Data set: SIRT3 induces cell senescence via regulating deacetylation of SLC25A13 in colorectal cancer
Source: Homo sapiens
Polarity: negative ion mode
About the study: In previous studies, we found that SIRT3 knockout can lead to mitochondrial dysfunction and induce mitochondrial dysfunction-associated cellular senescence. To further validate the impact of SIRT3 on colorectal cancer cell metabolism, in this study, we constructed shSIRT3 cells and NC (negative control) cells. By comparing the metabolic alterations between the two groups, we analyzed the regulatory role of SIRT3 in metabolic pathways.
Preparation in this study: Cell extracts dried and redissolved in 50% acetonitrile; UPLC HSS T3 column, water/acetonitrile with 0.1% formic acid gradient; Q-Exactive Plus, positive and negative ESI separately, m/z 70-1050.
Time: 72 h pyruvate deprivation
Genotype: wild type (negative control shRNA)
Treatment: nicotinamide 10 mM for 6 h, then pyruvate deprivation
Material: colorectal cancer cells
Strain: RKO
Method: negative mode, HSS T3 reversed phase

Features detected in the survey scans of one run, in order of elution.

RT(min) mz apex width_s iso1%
7.99 374.0852 5.3e5 4 -
7.99 446.0950 5.3e5 4 -
7.99 315.0819 5.1e5 5 -
7.99 298.0774 5.1e5 3 -
7.99 427.0048 4.9e5 4 -
7.99 683.1623 4.8e5 3 -
7.99 313.0963 4.7e5 4 -
7.99 470.2234 4.5e5 4 -
7.99 260.0762 4.5e5 4 -
7.99 243.0611 4.5e5 5 -
7.99 323.0268 4.2e5 4 -
7.99 707.1627 4.1e5 4 -
7.99 503.1434 3.7e5 10 -
7.99 349.0249 3.7e5 4 -
7.99 322.0699 3.3e5 4 -
7.99 304.0597 3.1e5 4 -
7.99 497.1001 2.8e5 4 -
7.99 411.0717 1.5e5 6 -
7.99 272.0880 1.4e5 4 -
8.01 613.1582 1.5e6 4 -
8.01 612.2612 1.5e6 3 -
8.01 474.1718 1.4e6 4 -
8.01 564.1785 1.4e6 4 -
8.01 335.0595 1.3e6 5 -
8.01 367.0989 1.2e6 4 -
8.01 332.1453 8.7e5 4 -
8.01 456.1615 8.2e5 5 -
8.01 413.0019 7.2e5 4 -
8.01 572.1466 6.5e5 4 -
8.01 598.1473 6.3e5 4 -
8.01 396.0520 4.3e5 4 -
8.01 103.0018 4.1e5 10 -
8.01 130.0127 4.0e5 4 -
8.01 119.0331 3.8e5 7 -
8.01 350.1079 3.6e5 4 -
8.01 439.0230 3.3e5 4 -
8.01 378.1065 2.6e5 4 -
8.02 491.0917 1.8e6 3 25
8.02 232.0813 1.5e6 3 -
8.02 360.1400 1.3e6 4 -
8.02 566.1210 1.3e6 4 -
8.02 295.0924 1.1e6 3 -
8.02 358.1241 1.1e6 3 -
8.02 376.1167 9.7e5 3 -
8.02 309.1113 8.7e5 3 -
8.02 350.0705 8.5e5 4 -
8.02 279.0971 8.4e5 3 -
8.02 581.0295 7.8e5 9 -
8.02 411.0252 6.9e5 3 -
8.02 308.1603 6.7e5 5 -
8.02 320.0569 6.3e5 4 -
8.02 270.1449 5.9e5 3 -
8.02 351.0585 5.6e5 4 -
8.02 352.1133 5.0e5 3 -
8.02 294.0830 4.9e5 3 -
8.02 190.0164 4.9e5 6 -
8.02 242.0656 4.4e5 5 -
8.02 118.0127 4.2e5 3 -
8.02 191.0810 3.9e5 5 -
8.02 407.9998 3.8e5 4 -
8.02 300.1189 3.6e5 4 -
8.02 189.0389 3.5e5 7 -
8.02 354.1043 2.6e5 7 -
8.02 219.0499 2.5e5 132 -
8.03 180.0650 1.8e6 6 -
8.03 214.0707 1.4e6 6 -
8.03 293.1133 1.3e6 4 -
8.03 117.0539 1.1e6 6 -
8.03 293.0533 1.1e6 5 -
8.03 246.1163 1.0e6 8 -
8.03 328.1136 9.8e5 5 -
8.03 351.0037 9.8e5 4 -
8.03 184.0598 9.1e5 5 -
8.03 200.0549 8.3e5 4 -
8.03 348.0855 7.6e5 6 -
8.03 289.1030 5.9e5 4 -
8.03 489.1281 4.9e5 5 -
8.03 562.0394 4.8e5 5 -
8.03 198.0756 3.8e5 8 -
8.03 349.1059 3.5e5 4 -
8.03 344.1813 2.9e5 5 -
8.03 330.0933 2.6e5 5 -
8.03 188.0548 2.2e5 11 -
8.03 375.1587 2.1e5 8 -
8.03 417.1612 1.9e5 11 -
8.03 301.1030 1.7e5 8 -
8.05 196.0600 1.0e6 5 -
8.05 217.1179 5.8e5 5 -
8.07 230.0657 1.7e6 3 -
8.07 310.1145 1.6e6 6 -
8.07 310.0009 1.5e6 5 -
8.07 326.1233 1.0e6 5 -
8.07 232.0579 1.0e6 4 -
8.07 308.9929 7.7e5 5 -
8.07 312.0012 6.7e5 5 -
8.07 202.0705 6.3e5 5 -
8.07 244.1290 5.7e5 5 -
8.07 354.9983 5.0e5 4 -
8.07 378.0959 3.7e5 4 -
8.07 334.1397 2.8e5 4 -
8.07 295.0505 2.8e5 5 -
8.07 158.0441 2.0e5 255 -
8.07 210.0758 1.7e5 11 -
8.07 258.0611 1.2e5 6 -
8.08 187.1071 1.5e6 4 -
8.08 226.0707 1.5e6 4 -
8.08 314.1346 1.3e6 3 -
8.08 344.1449 9.8e5 4 -
8.08 249.0616 9.8e5 4 -
8.08 201.1229 9.1e5 3 -
8.08 342.1292 5.7e5 4 -
8.08 359.1558 5.7e5 5 -
8.08 258.1448 5.5e5 4 -
8.08 236.0914 4.7e5 3 -
8.08 356.1815 4.0e5 4 -
8.08 686.1390 3.2e5 5 -
8.08 505.1068 3.1e5 5 -
8.08 561.1485 2.9e5 3 -
8.08 85.0276 2.9e5 14 -
8.08 216.0501 2.9e5 6 -
8.08 212.0551 2.4e5 4 -
8.08 308.1086 2.2e5 5 -
8.08 91.0282 2.0e5 6 -
8.08 387.1869 1.8e5 6 -
8.10 88.0384 1.7e6 4 -
8.10 486.1823 1.0e6 4 -
8.10 225.0867 9.3e5 5 -
8.10 130.0854 8.5e5 7 -
8.10 352.0628 6.6e5 3 -
8.10 373.1713 5.4e5 7 -
8.10 169.0237 3.6e5 8 -
8.10 132.0283 2.9e5 8 -
8.10 204.0320 2.6e5 7 -
8.10 253.0565 2.2e5 16 -
8.10 441.1973 1.9e5 3 -
8.10 355.1607 1.9e5 6 -
8.10 181.0695 1.2e5 6 -
8.11 141.0287 1.3e6 12 -
8.11 114.0178 1.2e6 81 -
8.11 216.0864 1.2e6 5 -
8.11 308.0976 6.8e5 5 -
8.11 172.0962 6.7e5 4 -
8.11 138.0290 4.7e5 54 -
8.11 186.0755 3.7e5 10 -
8.11 317.0975 3.4e5 4 -
8.11 139.0131 3.2e5 58 -
8.11 94.0279 3.0e5 6 -
8.11 157.0237 2.7e5 7 -
8.11 171.0394 2.3e5 15 -
8.11 169.0489 2.0e5 9 -
8.11 210.0505 1.9e5 24 -
8.11 183.0395 1.6e5 37 -
8.13 271.0137 1.7e6 5 -
8.13 317.0189 1.7e6 5 -
8.13 374.1554 1.5e6 7 -
8.13 390.1326 1.3e6 5 -
8.13 316.0788 1.3e6 4 -
8.13 219.0994 1.2e6 4 -
8.13 227.0675 1.0e6 5 -
8.13 313.0246 9.9e5 4 -
8.13 272.0220 8.4e5 4 -
8.13 274.0218 6.6e5 4 -
8.13 144.0283 5.1e5 7 -
8.13 271.0925 4.9e5 5 -
8.13 320.0267 4.8e5 4 -
8.13 359.0300 4.7e5 4 -
8.13 267.0192 4.4e5 5 -
8.13 330.1656 4.4e5 5 -
8.13 328.1499 4.4e5 4 -
8.13 161.0802 3.0e5 5 -
8.13 99.0432 3.0e5 7 -
8.13 332.0948 2.2e5 5 -
8.15 346.1606 1.0e6 6 -
8.15 306.9902 7.6e5 4 -
8.15 456.1737 7.2e5 4 -
8.15 356.1451 6.5e5 4 -
8.15 298.1395 6.4e5 4 -
8.15 388.1710 6.2e5 7 -
8.15 227.1386 6.1e5 5 -
8.15 411.0254 4.4e5 4 -
8.15 276.0607 4.4e5 4 -
8.15 401.1662 4.1e5 9 -
8.15 443.1220 2.5e5 5 -
8.15 507.7957 1.9e5 15 -
8.16 284.1604 1.1e6 5 -
8.16 302.1345 1.1e6 6 -
8.16 445.1003 3.6e5 4 -
8.16 235.1076 3.2e5 4 -
8.16 261.0540 2.8e5 8 -
8.16 366.1288 2.2e5 12 -
8.16 341.1815 1.7e5 11 -
8.16 322.1395 1.4e5 5 -
8.18 229.1544 1.3e6 4 -
8.18 261.0870 9.5e5 4 -
8.18 335.1238 6.7e5 4 -
8.18 290.0871 5.5e5 4 -
8.18 415.0896 4.9e5 4 -
8.18 394.1367 3.8e5 5 -
8.18 399.1868 2.4e5 15 -
8.18 350.1345 2.2e5 5 -
8.18 284.1240 2.0e5 7 -
8.18 165.0305 2.0e5 8 -
8.18 413.2026 1.8e5 4 -
8.18 380.1449 1.7e5 7 -
8.18 153.0176 1.6e5 17 -
8.20 242.0658 1.7e6 5 -
8.20 349.0116 1.6e6 4 12
8.20 331.0594 1.3e6 3 -
8.20 394.0090 9.0e5 4 -
8.20 348.0037 6.5e5 5 -
8.20 219.0761 4.9e5 4 -
8.20 249.0869 4.8e5 3 -
8.20 168.0649 4.2e5 8 -
8.20 1018.3965 4.1e5 5 53
8.20 324.1915 4.0e5 4 -
8.20 322.1243 3.7e5 4 -
8.20 273.1082 3.7e5 4 -
8.20 353.0074 3.6e5 4 -
8.20 218.0211 3.3e5 4 -
8.20 408.1398 3.0e5 5 -
8.20 359.0536 2.4e5 4 -
8.20 288.0716 2.3e5 4 -
8.20 418.1274 2.2e5 9 -
8.20 114.0541 2.0e5 14 -
8.20 339.0561 1.9e5 4 -
8.20 145.9287 1.8e5 4 -
8.20 132.0365 1.5e5 6 -
8.21 281.1105 7.0e5 5 -
8.21 87.0433 7.0e5 5 -
8.21 337.1031 4.6e5 4 -
8.21 503.2346 3.9e5 3 -
8.21 241.1182 3.6e5 5 -
8.21 381.2130 3.1e5 6 -
8.21 219.0861 2.8e5 5 -
8.21 392.1186 2.6e5 5 -
8.21 293.1498 2.5e5 8 -
8.21 260.1030 1.7e5 6 -
8.21 358.0458 1.6e5 4 -
8.23 297.0650 1.0e6 4 -
8.23 179.0367 8.2e5 4 -
8.23 223.0710 3.4e5 4 -
8.23 154.0492 3.3e5 8 -
8.23 336.1188 3.2e5 8 -
8.23 305.0802 3.0e5 5 -
8.23 511.7902 3.0e5 28 -
8.23 431.2315 1.8e5 5 -
8.23 236.9285 1.7e5 38 -
8.24 333.0902 8.3e5 4 -
8.24 318.1446 4.7e5 4 -
8.24 561.5380 1.6e5 61 -
8.24 259.0214 1.3e5 19 -
8.26 293.1133 1.3e6 4 -
8.26 243.1702 8.7e5 8 13
8.26 170.0441 3.3e5 101 -
8.26 263.1390 2.8e5 3 -
8.26 167.0310 1.7e5 6 -
8.26 180.0320 1.5e5 4 -
8.26 83.0484 1.4e5 6 -
8.28 318.1083 9.1e5 4 -
8.28 273.0329 8.1e5 4 -
8.28 344.1813 6.1e5 5 -
8.28 166.0493 5.6e5 6 -
8.28 162.8373 4.3e5 21 -
8.28 406.1610 3.4e5 6 -
8.28 101.0590 2.9e5 5 -
8.28 307.0925 2.9e5 4 -
8.28 187.0603 2.5e5 31 -
8.28 164.8344 1.6e5 66 -
8.30 342.1657 9.5e5 5 -
8.30 319.0957 4.1e5 5 -
8.30 160.8402 4.1e5 21 -
8.30 376.1510 1.7e5 4 -
8.30 179.0333 1.7e5 8 -
8.31 205.9344 2.1e5 95 -
8.33 784.1471 1.8e6 19 34
8.33 340.1170 1.3e6 5 -
8.33 501.1644 3.7e5 6 -
8.33 533.1361 2.8e5 4 -
8.33 434.1286 1.7e5 4 -
8.33 409.0045 1.3e5 48 -
8.34 438.1244 1.3e6 4 -
8.34 271.1653 8.9e5 5 -
8.34 222.0758 5.6e5 4 -
8.34 411.1061 5.4e5 4 -
8.34 195.8093 4.8e5 19 -
8.34 313.0979 2.9e5 5 -
8.34 192.0321 2.2e5 5 -
8.34 260.0952 2.0e5 4 -
8.34 372.2127 2.0e5 7 -
8.34 154.0128 1.9e5 171 -
8.34 336.8790 1.6e5 4 -
8.36 455.0958 1.6e6 6 20
8.36 255.0875 1.5e6 5 -
8.36 149.0260 1.2e6 4 -
8.36 517.1769 6.9e5 4 -
8.36 261.0905 2.8e5 4 -
8.36 303.1549 2.4e5 5 -
8.36 202.0164 2.3e5 6 -
8.36 414.1175 2.3e5 4 -
8.38 252.0866 6.8e5 5 -
8.38 205.8382 3.7e5 28 -
8.38 233.9293 3.4e5 111 -
8.38 370.1605 3.2e5 4 -
8.38 178.9761 3.0e5 66 -
8.38 224.8256 1.9e5 14 -
8.38 443.1241 1.7e5 5 -
8.40 187.8594 1.1e6 63 -
8.40 242.0658 7.5e5 5 -
8.40 197.8064 7.0e5 14 -
8.40 437.0850 4.8e5 7 -
8.40 215.8671 4.4e5 52 -
8.40 116.0698 4.1e5 5 -
8.40 207.8353 3.4e5 50 -
8.40 199.8035 3.3e5 37 -
8.40 122.8923 2.6e5 58 -
8.40 197.9008 2.6e5 33 -
8.40 222.8285 2.0e5 17 -
8.40 209.8324 1.4e5 26 -
8.41 447.1903 1.1e6 4 -
8.41 402.1325 3.8e5 4 -
8.41 316.1500 3.2e5 6 -
8.41 214.0709 3.1e5 7 -
8.41 143.8633 1.2e5 14 -
8.43 142.0491 1.5e6 547 6
8.43 258.0407 1.3e6 5 -
8.43 287.1238 7.7e5 5 -
8.43 275.0310 5.5e5 5 -
8.43 148.0420 5.1e5 5 -
8.43 350.8946 5.0e5 5 -
8.43 253.0489 4.9e5 5 -
8.43 352.8915 4.5e5 5 -
8.43 335.9836 4.4e5 4 -
8.43 326.1709 2.1e5 4 -
8.43 426.1883 1.7e5 6 -
8.44 206.0479 5.9e5 7 -
8.44 167.0445 3.8e5 5 -
8.44 358.1971 3.8e5 4 -
8.44 342.9447 2.5e5 4 -
8.44 248.9207 1.9e5 77 -
8.44 212.0551 1.7e5 5 -
8.44 231.0862 1.6e5 9 -
8.46 277.1546 8.5e5 6 22
8.46 838.4284 6.1e5 4 -
8.46 337.1394 2.5e5 4 -
8.46 438.1326 2.4e5 8 -
8.46 250.1074 1.8e5 8 -
8.46 104.9261 1.7e5 105 -
8.46 188.0735 1.4e5 4 -
8.46 170.0806 1.2e5 41 -
8.48 295.9105 1.7e6 5 -
8.48 220.0636 1.0e6 5 -
8.48 285.8819 5.1e5 4 -
8.48 275.8529 4.7e5 4 -
8.48 416.1482 4.1e5 4 -
8.48 479.1951 3.1e5 4 -
8.48 277.8499 2.9e5 4 -
8.48 196.9932 1.3e5 5 -
8.49 202.1083 3.7e5 4 -
8.49 201.0755 1.9e5 29 -
8.49 123.9446 1.7e5 84 -
8.49 373.1139 1.7e5 4 -
8.51 188.0912 1.2e6 4 -
8.51 212.0914 4.0e5 5 -
8.51 259.1288 3.5e5 7 -
8.51 233.1018 3.4e5 5 -
8.51 138.0542 2.1e5 7 -
8.53 289.1005 1.5e6 6 17
8.53 330.1659 3.4e5 6 -
8.53 112.0215 1.6e5 185 -
8.53 215.1023 1.4e5 6 -
8.54 122.0229 1.2e6 208 -
8.54 130.0491 8.2e5 418 -
8.54 333.0902 7.9e5 6 -
8.54 124.0385 4.5e5 147 -
8.54 80.9150 3.8e5 86 -
8.54 78.9170 2.7e5 367 -
8.54 113.0589 2.2e5 49 -
8.54 163.0232 1.9e5 80 -
8.54 205.0340 1.8e5 69 -
8.54 155.0333 1.3e5 75 -
8.58 159.0645 1.6e6 6 -
8.58 244.0637 2.8e5 4 -
8.58 436.1708 2.2e5 4 -
8.59 273.0905 3.2e5 4 -
8.59 252.9151 3.1e5 76 -
8.59 358.1606 1.5e5 7 -
8.59 243.0319 1.5e5 10 -
8.61 274.1108 1.5e6 5 12
8.61 174.9544 8.4e5 118 -
8.61 103.9184 6.9e5 146 -
8.61 225.8960 5.3e5 67 -
8.61 224.0551 4.9e5 5 -
8.61 344.1813 2.1e5 4 -
8.61 356.1814 1.4e5 11 -
8.63 515.1798 8.8e5 5 26
8.63 462.1900 3.2e5 7 -
8.63 217.8641 2.8e5 29 -
8.63 203.0911 1.8e5 5 -
8.63 352.8525 1.6e5 74 -
8.63 242.8862 1.4e5 50 -
